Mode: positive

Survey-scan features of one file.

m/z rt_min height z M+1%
1032.529 10.21 1.2e1 - -
731.288 10.23 6.0e1 - -
102.093 10.23 1.6e1 - -
261.228 10.24 4.5e1 - -
182.985 10.24 2.1e1 - -
184.993 10.24 2.0e1 - -
568.235 10.24 1.4e1 - -
368.149 10.26 4.0e1 1 28
677.372 10.26 3.9e1 - -
158.007 10.26 1.6e1 - -
701.354 10.27 2.4e1 - -
571.245 10.27 2.0e1 - -
677.385 10.28 3.9e1 - -
130.971 10.28 2.9e1 - -
477.289 10.29 5.7e1 - -
140.997 10.29 1.6e1 - -
477.282 10.30 5.8e1 1 37
111.524 10.30 2.4e1 - -
366.155 10.31 6.0e1 2 47
625.800 10.32 1.4e1 - -
241.894 10.32 2.3e1 - -
155.004 10.33 3.5e1 - -
617.251 10.33 2.2e1 - -
492.280 10.34 4.3e1 - -
184.992 10.34 2.1e1 - -
705.847 10.35 1.3e1 - -
117.963 10.35 1.3e1 - -
660.376 10.36 4.1e1 - -
186.965 10.37 3.5e1 - -
112.521 10.37 1.3e1 - -
169.981 10.37 1.1e1 - -
516.326 10.38 1.5e1 - -
185.984 10.38 1.5e1 - -
412.207 10.38 1.1e1 - -
728.288 10.39 1.1e1 - -
368.657 10.40 2.2e1 - -
452.246 10.40 1.9e1 - -
706.846 10.40 1.1e1 - -
366.660 10.41 2.1e1 - -
569.244 10.41 1.8e1 - -
111.982 10.41 1.4e1 - -
111.519 10.42 2.0e1 - -
706.827 10.43 1.4e1 - -
130.972 10.43 2.4e1 - -
286.629 10.43 1.4e1 - -
515.325 10.44 4.2e1 - -
677.381 10.44 4.1e1 1 42
368.147 10.44 3.8e1 - -
705.834 10.44 2.8e1 - -
243.216 10.44 2.3e1 - -
568.243 10.44 1.6e1 - -
185.988 10.44 1.4e1 - -
412.214 10.44 1.2e1 - -
368.154 10.45 5.1e1 - -
139.990 10.45 3.3e1 - -
571.247 10.45 2.9e1 - -
705.344 10.46 4.8e1 - -
704.333 10.46 3.5e1 - -
733.301 10.46 2.7e1 - -
286.126 10.46 1.6e1 - -
1033.549 10.46 1.1e1 - -
130.968 10.47 3.0e1 - -
368.643 10.47 1.9e1 - -
706.324 10.48 2.9e1 - -
111.523 10.48 2.2e1 - -
706.835 10.48 1.9e1 - -
625.794 10.48 1.1e1 - -
705.846 10.49 3.2e1 - -
415.224 10.49 1.3e1 - -
521.288 10.50 3.9e1 - -
128.950 10.50 2.8e1 - -
617.265 10.50 2.1e1 - -
708.431 10.50 1.5e1 - -
110.023 10.51 3.3e1 - -
111.520 10.51 2.4e1 - -
573.243 10.51 1.7e1 - -
700.365 10.52 5.7e1 1 52
336.268 10.52 3.3e1 - -
293.218 10.52 1.8e1 - -
648.192 10.52 1.2e1 - -
696.425 10.53 3.2e1 - -
569.249 10.53 2.1e1 - -
293.212 10.53 1.9e1 - -
704.839 10.54 2.4e1 - -
117.961 10.54 1.1e1 - -
577.281 10.54 1.8e1 - -
617.248 10.55 2.0e1 - -
286.126 10.57 1.8e1 - -
540.304 10.58 1.2e1 - -
184.990 10.59 2.2e1 - -
154.998 10.60 2.5e1 - -
112.961 10.62 1.3e1 - -
100.011 10.63 1.5e1 - -
130.973 10.64 2.7e1 - -
478.281 10.64 1.7e1 - -
493.295 10.64 1.2e1 - -
412.218 10.65 1.9e1 - -
492.279 10.65 4.1e1 - -
452.248 10.65 2.3e1 - -
731.311 10.66 2.9e1 - -
115.967 10.66 2.5e1 - -
111.983 10.67 1.9e1 - -
184.991 10.68 2.8e1 - -
154.999 10.68 2.6e1 - -
700.381 10.68 1.5e1 - -
128.954 10.69 3.2e1 - -
275.205 10.69 2.8e1 - -
452.240 10.69 1.9e1 - -
139.992 10.70 2.8e1 - -
695.411 10.70 2.1e1 - -
141.002 10.70 1.9e1 - -
731.292 10.71 3.2e1 - -
241.891 10.71 2.9e1 - -
293.215 10.71 1.8e1 - -
100.510 10.71 3.6e1 - -
128.958 10.71 3.0e1 - -
201.016 10.71 2.5e1 - -
241.885 10.71 1.6e1 - -
648.210 10.72 1.1e1 - -
354.276 10.73 3.8e1 - -
130.968 10.73 2.6e1 - -
112.519 10.73 1.4e1 - -
155.001 10.74 3.2e1 - -
354.282 10.75 3.6e1 - -
110.021 10.75 3.5e1 - -
139.995 10.75 3.2e1 - -
182.988 10.75 2.8e1 - -
111.979 10.75 2.2e1 - -
184.987 10.75 2.1e1 - -
186.966 10.76 3.0e1 - -
261.226 10.76 2.5e1 - -
699.376 10.79 3.6e1 - -
731.306 10.79 3.3e1 - -
143.963 10.79 1.8e1 - -
569.238 10.79 1.7e1 - -
659.369 10.79 1.6e1 - -
577.288 10.79 1.3e1 - -
699.360 10.80 5.5e1 - -
113.016 10.80 1.7e1 - -
112.522 10.81 1.7e1 - -
695.410 10.82 2.7e1 - -
130.970 10.83 3.0e1 - -
186.961 10.84 3.4e1 - -
115.966 10.84 3.1e1 - -
155.000 10.85 2.5e1 - -
158.005 10.85 1.4e1 - -
452.257 10.85 1.1e1 - -
595.292 10.86 3.4e1 - -
596.289 10.86 1.3e1 - -
577.281 10.87 2.8e1 - -
143.964 10.87 2.4e1 - -
128.955 10.88 3.2e1 - -
275.212 10.88 2.9e1 - -
330.135 10.88 1.4e1 - -
113.016 10.89 1.2e1 - -
182.982 10.90 2.6e1 - -
333.144 10.90 1.8e1 - -
100.012 10.90 1.3e1 - -
275.206 10.91 1.8e1 - -
111.984 10.92 1.5e1 - -
241.890 10.93 2.4e1 - -
139.990 10.93 3.3e1 - -
155.000 10.93 2.7e1 - -
201.016 10.93 1.9e1 - -
169.981 10.93 1.2e1 - -
241.885 10.94 2.5e1 - -
115.969 10.96 2.8e1 - -
114.968 10.96 1.3e1 - -
110.020 10.97 4.1e1 - -
130.970 10.98 2.8e1 - -
182.986 10.98 2.5e1 - -
335.254 10.99 1.2e1 - -
145.959 11.00 1.6e1 - -
558.169 11.02 4.7e1 - -
561.183 11.02 3.2e1 - -
335.144 11.03 1.3e1 - -
117.963 11.03 1.2e1 - -
259.210 11.04 2.1e1 - -
527.247 11.04 4.3e1 - -
469.240 11.05 5.0e1 - -
506.265 11.05 4.6e1 - -
494.321 11.05 1.8e1 - -
112.969 11.05 1.3e1 - -
100.017 11.05 1.2e1 - -
488.256 11.06 2.5e1 - -
467.125 11.06 2.3e1 - -
112.961 11.06 1.3e1 - -
101.072 11.06 1.2e1 - -
139.993 11.07 3.0e1 - -
158.010 11.07 1.4e1 - -
186.965 11.08 4.1e1 - -
111.521 11.09 2.5e1 - -
471.144 11.09 1.5e1 - -
307.199 11.09 1.1e1 - -
559.185 11.11 3.3e1 - -
528.263 11.12 1.6e1 - -
143.978 11.14 1.1e1 - -
469.243 11.15 3.8e1 1 24
128.956 11.15 2.7e1 - -
1024.577 11.15 1.3e1 - -
